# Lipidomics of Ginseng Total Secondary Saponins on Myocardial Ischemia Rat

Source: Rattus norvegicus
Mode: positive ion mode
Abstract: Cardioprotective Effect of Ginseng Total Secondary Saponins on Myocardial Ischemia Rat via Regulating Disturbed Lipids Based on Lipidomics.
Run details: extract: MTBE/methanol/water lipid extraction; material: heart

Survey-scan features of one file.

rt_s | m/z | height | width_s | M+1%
834 | 789.620 | 5.6e3 | 6 | -
849 | 815.699 | 9.1e3 | 11 | -
854 | 840.708 | 7.4e3 | 6 | -
857 | 794.601 | 8.4e3 | 5 | -
857 | 413.266 | 7.6e3 | 5 | -
868 | 816.583 | 8.2e3 | 5 | -
869 | 783.571 | 5.7e3 | 6 | -
871 | 651.646 | 5.9e3 | 6 | -
875 | 905.679 | 8.9e3 | 8 | -
878 | 881.659 | 8.7e3 | 5 | -
885 | 810.624 | 8.7e3 | 6 | -
931 | 905.749 | 7.8e3 | 7 | -
934 | 810.625 | 7.2e3 | 6 | -
936 | 930.759 | 9.1e3 | 4 | -
959 | 954.836 | 9.2e3 | 6 | -
960 | 702.497 | 8.4e3 | 17 | -
965 | 867.740 | 8.4e3 | 7 | -
967 | 786.600 | 9.3e3 | 7 | -
994 | 874.785 | 7.2e3 | 19 | -
1002 | 860.805 | 7.4e3 | 7 | -
1004 | 413.266 | 8.0e3 | 17 | -
1005 | 912.837 | 6.2e3 | 8 | -
1023 | 956.865 | 8.1e3 | 9 | -
1025 | 878.758 | 7.7e3 | 7 | -
1034 | 803.543 | 6.5e3 | 20 | -
1038 | 794.603 | 8.3e3 | 23 | -
1041 | 918.849 | 7.4e3 | 9 | -
1042 | 866.817 | 8.2e3 | 12 | -
1050 | 816.583 | 5.9e3 | 18 | -
1050 | 782.568 | 5.4e3 | 4 | -
1051 | 792.551 | 4.4e3 | 10 | -
1058 | 782.568 | 4.5e3 | 6 | -
1059 | 718.537 | 8.8e3 | 39 | -
1060 | 590.237 | 7.7e3 | 14 | -
1060 | 928.665 | 6.1e3 | 5 | -
1062 | 681.518 | 7.1e3 | 37 | -
1066 | 927.777 | 7.2e3 | 10 | -
1067 | 901.762 | 7.7e3 | 9 | -
1079 | 812.655 | 5.4e3 | 13 | -
1084 | 782.569 | 5.1e3 | 19 | -
1086 | 792.556 | 5.5e3 | 5 | -
1088 | 794.602 | 6.6e3 | 14 | -
1094 | 811.603 | 5.3e3 | 17 | -
1100 | 794.601 | 5.9e3 | 9 | -
1104 | 928.664 | 5.6e3 | 13 | -
1107 | 812.654 | 7.7e3 | 9 | -
1107 | 429.240 | 9.3e3 | 30 | -
1109 | 718.537 | 6.6e3 | 22 | -
1109 | 934.879 | 6.6e3 | 4 | -
1110 | 786.601 | 5.6e3 | 7 | -
1111 | 986.911 | 6.5e3 | 9 | -
1112 | 908.863 | 6.9e3 | 8 | -
1117 | 717.467 | 4.4e3 | 8 | -
1118 | 590.237 | 7.9e3 | 4 | -
1119 | 815.490 | 4.7e3 | 5 | -
1122 | 697.540 | 4.2e3 | 7 | -
1125 | 590.237 | 6.1e3 | 5 | -
1127 | 816.581 | 5.8e3 | 15 | -
1135 | 590.236 | 6.6e3 | 5 | -
1137 | 681.517 | 5.3e3 | 8 | -
1139 | 430.243 | 4.7e3 | 6 | -
1140 | 905.679 | 8.0e3 | 31 | -
1140 | 794.601 | 6.8e3 | 22 | -
1140 | 590.237 | 6.3e3 | 17 | -
1143 | 928.665 | 5.0e3 | 16 | -
1147 | 816.583 | 5.5e3 | 13 | -
1148 | 815.492 | 4.3e3 | 8 | -
1151 | 786.601 | 4.0e3 | 9 | -
1151 | 804.544 | 3.9e3 | 7 | -
1153 | 638.571 | 4.1e3 | 5 | -
1157 | 792.550 | 4.6e3 | 23 | -
1176 | 794.601 | 5.8e3 | 8 | -
1194 | 927.661 | 7.5e3 | 7 | -
1194 | 815.490 | 3.3e3 | 8 | -
1195 | 590.237 | 5.8e3 | 15 | -
1195 | 426.218 | 4.6e3 | 17 | -
1198 | 804.544 | 5.0e3 | 12 | -
1200 | 794.602 | 5.9e3 | 18 | -
1201 | 905.679 | 6.9e3 | 8 | -
1206 | 426.218 | 4.6e3 | 6 | -
1223 | 905.679 | 4.5e3 | 5 | -
1227 | 681.518 | 6.0e3 | 22 | -
1234 | 404.236 | 4.6e3 | 9 | -
1234 | 905.680 | 4.2e3 | 15 | -
1237 | 804.546 | 5.4e3 | 9 | -
1237 | 454.293 | 4.7e3 | 12 | -
1237 | 819.516 | 3.5e3 | 5 | -
1238 | 590.237 | 6.2e3 | 37 | -
1239 | 717.467 | 3.7e3 | 6 | -
1241 | 426.218 | 4.8e3 | 14 | -
1242 | 442.389 | 2.9e3 | 10 | -
1250 | 815.491 | 6.2e3 | 24 | -
1254 | 454.292 | 4.7e3 | 27 | -
1260 | 794.601 | 5.8e3 | 4 | -
1262 | 426.218 | 5.6e3 | 7 | -
1262 | 927.662 | 4.7e3 | 19 | -
1264 | 681.517 | 4.2e3 | 10 | -
1267 | 804.544 | 4.6e3 | 15 | -
1271 | 905.678 | 5.4e3 | 18 | -
1271 | 697.542 | 3.2e3 | 15 | -
1274 | 426.218 | 4.1e3 | 10 | -
1276 | 717.466 | 4.3e3 | 10 | -
1283 | 810.625 | 7.0e3 | 14 | -
1297 | 426.218 | 4.4e3 | 7 | -
1307 | 794.602 | 5.6e3 | 27 | -
1307 | 681.516 | 4.7e3 | 11 | -
1309 | 804.546 | 5.6e3 | 26 | -
1312 | 426.218 | 4.2e3 | 17 | -
1314 | 815.490 | 5.4e3 | 29 | -
1314 | 927.661 | 4.6e3 | 12 | -
1322 | 442.389 | 3.0e3 | 8 | -
1324 | 590.237 | 6.5e3 | 6 | -
1324 | 819.516 | 2.4e3 | 7 | -
1325 | 414.269 | 4.1e3 | 9 | -
1334 | 426.218 | 4.3e3 | 15 | -
1343 | 804.545 | 5.2e3 | 20 | -
1343 | 442.192 | 4.7e3 | 5 | -
1358 | 681.517 | 4.8e3 | 9 | -
1367 | 447.344 | 3.5e3 | 14 | -
1371 | 703.500 | 3.7e3 | 10 | -
1376 | 442.191 | 4.0e3 | 6 | -
1389 | 454.292 | 2.7e3 | 8 | -
1396 | 442.389 | 2.6e3 | 9 | -
1398 | 681.518 | 3.8e3 | 24 | -
1402 | 426.218 | 5.5e3 | 46 | -
1415 | 447.344 | 3.1e3 | 7 | -
1423 | 622.577 | 3.1e3 | 6 | -
1425 | 442.192 | 2.6e3 | 5 | -
1427 | 447.345 | 2.9e3 | 4 | -
